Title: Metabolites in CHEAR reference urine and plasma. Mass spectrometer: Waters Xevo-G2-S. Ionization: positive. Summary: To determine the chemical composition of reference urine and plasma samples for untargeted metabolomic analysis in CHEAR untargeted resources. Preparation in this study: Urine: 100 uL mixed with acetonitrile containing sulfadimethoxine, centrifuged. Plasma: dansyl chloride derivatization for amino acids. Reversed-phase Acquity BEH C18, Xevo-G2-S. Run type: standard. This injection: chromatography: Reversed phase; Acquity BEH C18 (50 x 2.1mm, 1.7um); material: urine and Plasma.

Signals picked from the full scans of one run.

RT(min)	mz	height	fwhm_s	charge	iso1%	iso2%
0.21	279.087	1.5e3	6	-	-	-
0.28	538.549	7.7e2	7	-	-	-
0.33	140.998	8.8e2	12	-	-	-
0.35	122.550	1.4e3	8	-	-	-
0.35	140.995	1.3e3	20	-	-	-
0.36	339.338	8.2e2	9	-	-	-
0.45	556.276	8.4e2	5	1	28	-
0.45	103.132	8.1e2	12	-	-	-
0.48	663.454	1.2e5	3	1	40	-
0.48	736.544	3.2e4	5	1	44	-
0.48	680.482	3.0e4	3	1	43	11
0.48	607.391	1.3e4	4	-	-	-
0.48	764.577	1.3e4	5	1	64	13
0.48	709.516	5.9e3	5	-	-	-
0.48	708.485	4.0e3	4	-	-	-
0.48	552.330	2.3e3	3	-	-	-
0.50	186.978	8.2e2	10	-	-	-
0.53	399.246	1.8e3	8	-	-	-
0.55	392.256	1.1e3	4	-	-	-
0.57	376.259	2.4e5	4	1	23	3
0.57	393.286	8.6e4	4	1	22	-
0.57	449.349	6.8e4	4	1	25	1
0.57	768.542	2.1e4	3	-	-	-
0.57	421.317	2.0e4	3	-	-	-
0.57	477.378	7.4e3	5	-	-	-
0.57	768.503	3.9e3	3	-	-	-
0.57	824.607	3.0e3	3	-	-	-
0.57	292.202	2.1e3	3	-	-	-
0.57	752.519	2.0e3	5	-	-	-
0.57	338.329	1.1e3	9	-	-	-
0.58	338.342	7.8e3	5	-	-	-
0.58	538.540	1.2e3	5	-	-	-
0.58	796.559	8.7e2	5	-	-	-
0.60	244.190	1.8e3	3	-	-	-
0.64	311.081	6.2e5	3	1	14	-
0.64	156.077	5.1e3	4	-	-	-
0.64	245.103	3.4e3	4	-	-	-
0.66	102.128	1.5e5	4	-	-	-
0.66	144.982	2.4e4	5	-	-	-
0.66	146.981	1.1e4	4	-	-	-
0.66	100.112	7.2e3	4	-	-	-
0.66	139.122	6.1e3	3	-	-	-
0.66	130.161	5.1e3	8	-	-	-
0.66	103.956	5.0e3	4	-	-	-
0.66	171.186	4.5e3	5	-	-	-
0.66	141.139	2.4e3	8	-	-	-
0.66	105.955	1.9e3	7	-	-	-
0.66	165.127	1.6e3	6	-	-	-
0.66	131.533	1.5e3	6	-	-	-
0.67	74.096	9.6e3	4	-	-	-
0.67	736.550	2.1e3	9	-	-	-
0.67	111.020	2.1e3	4	-	-	-
0.67	111.091	2.0e3	3	-	-	-
0.67	494.790	1.6e3	3	-	-	-
0.67	457.440	1.6e3	4	-	-	-
0.67	472.335	9.7e2	4	-	-	-
0.69	279.093	4.3e3	6	1	22	-
0.69	114.091	1.2e3	6	-	-	-
0.69	168.135	1.1e3	4	-	-	-
0.69	124.085	9.1e2	7	-	-	-
0.69	166.100	8.7e2	3	-	-	-
0.71	239.148	9.4e3	4	-	-	-
0.71	195.122	4.6e3	5	-	-	-
0.71	283.174	4.3e3	4	-	-	-
0.71	171.149	2.8e3	7	-	-	-
0.71	184.111	2.0e3	4	-	-	-
0.71	170.098	1.4e3	6	-	-	-
0.71	284.209	1.2e3	3	-	-	-
0.72	388.247	8.4e2	5	-	-	-
0.74	565.575	1.2e3	7	-	-	-
0.76	538.534	7.9e2	6	1	37	-
0.78	339.345	1.0e3	35	-	-	-
0.79	565.567	1.7e3	11	-	-	-
0.79	384.347	1.3e3	24	1	27	-
0.83	384.354	1.7e3	14	1	19	-
0.86	556.278	1.2e3	18	-	-	-
0.88	537.535	2.8e3	12	-	-	-
0.88	284.911	2.4e3	9	-	-	-
0.91	284.906	2.4e3	10	-	-	-
0.97	284.329	2.3e3	5	-	-	-
0.97	186.980	1.1e3	10	-	-	-
0.98	332.332	2.5e3	6	-	-	-
0.98	304.299	1.3e3	7	-	-	-
0.98	140.994	9.6e2	11	-	-	-
0.98	610.628	8.7e2	8	-	-	-
1.00	144.982	3.6e4	5	1	4	45
1.00	103.956	6.6e3	5	1	2	35
1.03	147.933	1.2e3	7	-	-	-
1.08	384.341	8.1e2	9	-	-	-
1.15	186.983	1.1e3	13	-	-	-
1.22	338.340	3.3e3	20	-	-	-
1.22	186.979	8.3e2	10	-	-	-
1.28	384.355	7.7e2	11	-	-	-
1.29	130.157	1.0e3	6	-	-	-
1.31	279.093	2.0e3	17	-	-	-
1.34	556.269	1.1e3	5	-	-	-
1.34	339.338	8.4e2	16	-	-	-
1.34	286.906	8.3e2	8	-	-	-
1.36	130.161	1.3e3	16	-	-	-
1.38	384.349	1.6e3	7	-	-	-
